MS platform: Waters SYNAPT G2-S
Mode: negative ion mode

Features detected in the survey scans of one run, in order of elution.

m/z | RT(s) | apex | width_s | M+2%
375.083 | 138 | 9.0e2 | 8 | -
260.115 | 138 | 7.6e2 | 13 | -
413.146 | 138 | 6.8e2 | 13 | -
327.073 | 138 | 6.5e2 | 8 | -
225.079 | 138 | 5.5e2 | 9 | -
111.008 | 138 | 4.8e2 | 23 | -
245.366 | 138 | 4.1e2 | 11 | -
267.088 | 138 | 4.0e2 | 10 | -
263.006 | 138 | 3.0e2 | 17 | -
423.145 | 139 | 4.9e3 | 6 | -
318.103 | 139 | 4.2e3 | 4 | -
675.104 | 139 | 3.9e3 | 3 | -
294.102 | 139 | 3.3e3 | 6 | -
321.156 | 139 | 3.3e3 | 7 | -
167.035 | 139 | 2.5e3 | 9 | -
207.066 | 139 | 2.3e3 | 4 | -
639.232 | 139 | 2.2e3 | 3 | -
309.012 | 139 | 1.8e3 | 5 | -
248.097 | 139 | 1.8e3 | 4 | -
378.159 | 139 | 1.6e3 | 8 | -
351.019 | 139 | 1.5e3 | 6 | -
228.124 | 139 | 1.5e3 | 4 | -
420.182 | 139 | 8.7e2 | 11 | -
383.046 | 139 | 8.0e2 | 11 | -
161.024 | 139 | 6.4e2 | 4 | -
245.299 | 139 | 3.6e2 | 10 | -
245.467 | 139 | 3.3e2 | 7 | -
427.072 | 140 | 3.7e3 | 4 | -
263.023 | 140 | 3.4e3 | 4 | -
417.177 | 140 | 3.2e3 | 11 | -
266.995 | 140 | 2.4e3 | 17 | -
461.106 | 140 | 1.9e3 | 3 | -
461.074 | 140 | 1.6e3 | 5 | -
355.140 | 140 | 1.3e3 | 4 | -
329.089 | 140 | 1.2e3 | 3 | -
282.969 | 140 | 5.6e2 | 19 | -
311.076 | 140 | 4.9e2 | 9 | -
275.023 | 141 | 5.2e3 | 4 | -
449.110 | 141 | 4.3e3 | 5 | -
330.067 | 141 | 3.9e3 | 4 | -
405.215 | 141 | 3.2e3 | 5 | -
549.257 | 141 | 2.0e3 | 4 | -
153.019 | 141 | 1.4e3 | 6 | -
181.014 | 141 | 1.1e3 | 6 | -
297.061 | 141 | 9.9e2 | 8 | -
376.144 | 141 | 9.4e2 | 18 | -
192.067 | 141 | 8.1e2 | 7 | -
169.013 | 141 | 6.2e2 | 5 | -
281.101 | 141 | 5.3e2 | 10 | -
743.144 | 142 | 4.0e3 | 5 | -
211.061 | 142 | 3.4e3 | 5 | -
261.044 | 142 | 3.0e3 | 4 | -
290.107 | 142 | 2.7e3 | 6 | -
352.144 | 142 | 2.2e3 | 4 | -
147.045 | 142 | 1.6e3 | 6 | -
227.129 | 142 | 9.1e2 | 12 | -
209.084 | 142 | 8.4e2 | 9 | -
315.105 | 142 | 7.9e2 | 4 | -
383.138 | 142 | 6.5e2 | 5 | -
375.167 | 142 | 6.1e2 | 9 | -
399.041 | 143 | 1.5e3 | 5 | -
401.150 | 143 | 1.3e3 | 7 | -
495.977 | 143 | 9.0e2 | 9 | -
249.008 | 143 | 8.4e2 | 7 | -
365.183 | 143 | 7.0e2 | 6 | -
695.180 | 143 | 5.1e2 | 7 | -
595.133 | 145 | 3.8e3 | 5 | -
625.145 | 145 | 3.7e3 | 4 | -
446.995 | 145 | 2.6e3 | 7 | -
306.102 | 145 | 2.0e3 | 9 | -
389.183 | 145 | 1.0e3 | 7 | -
351.129 | 145 | 1.0e3 | 6 | -
203.129 | 146 | 2.0e3 | 4 | -
628.172 | 146 | 1.4e3 | 7 | -
424.166 | 146 | 1.4e3 | 5 | -
258.134 | 146 | 1.3e3 | 3 | -
661.180 | 146 | 8.1e2 | 4 | -
259.061 | 146 | 8.1e2 | 4 | -
245.140 | 146 | 7.5e2 | 7 | -
199.098 | 146 | 7.2e2 | 8 | -
204.070 | 146 | 5.8e2 | 5 | -
313.167 | 146 | 4.9e2 | 17 | -
185.028 | 146 | 3.7e2 | 23 | -
347.926 | 146 | 3.5e2 | 7 | -
347.135 | 147 | 5.1e3 | 4 | -
415.162 | 147 | 4.5e3 | 4 | -
279.018 | 147 | 3.3e3 | 4 | -
565.122 | 147 | 3.0e3 | 5 | -
367.014 | 147 | 2.7e3 | 8 | -
467.033 | 147 | 2.0e3 | 3 | -
331.952 | 147 | 1.9e3 | 9 | -
361.114 | 147 | 1.6e3 | 5 | -
269.045 | 147 | 1.3e3 | 4 | -
359.135 | 147 | 1.3e3 | 4 | -
380.929 | 147 | 7.4e2 | 10 | -
663.087 | 147 | 5.7e2 | 4 | -
300.019 | 147 | 4.9e2 | 24 | -
598.127 | 147 | 4.6e2 | 18 | -
330.102 | 147 | 3.7e2 | 12 | -
212.093 | 148 | 3.1e3 | 7 | -
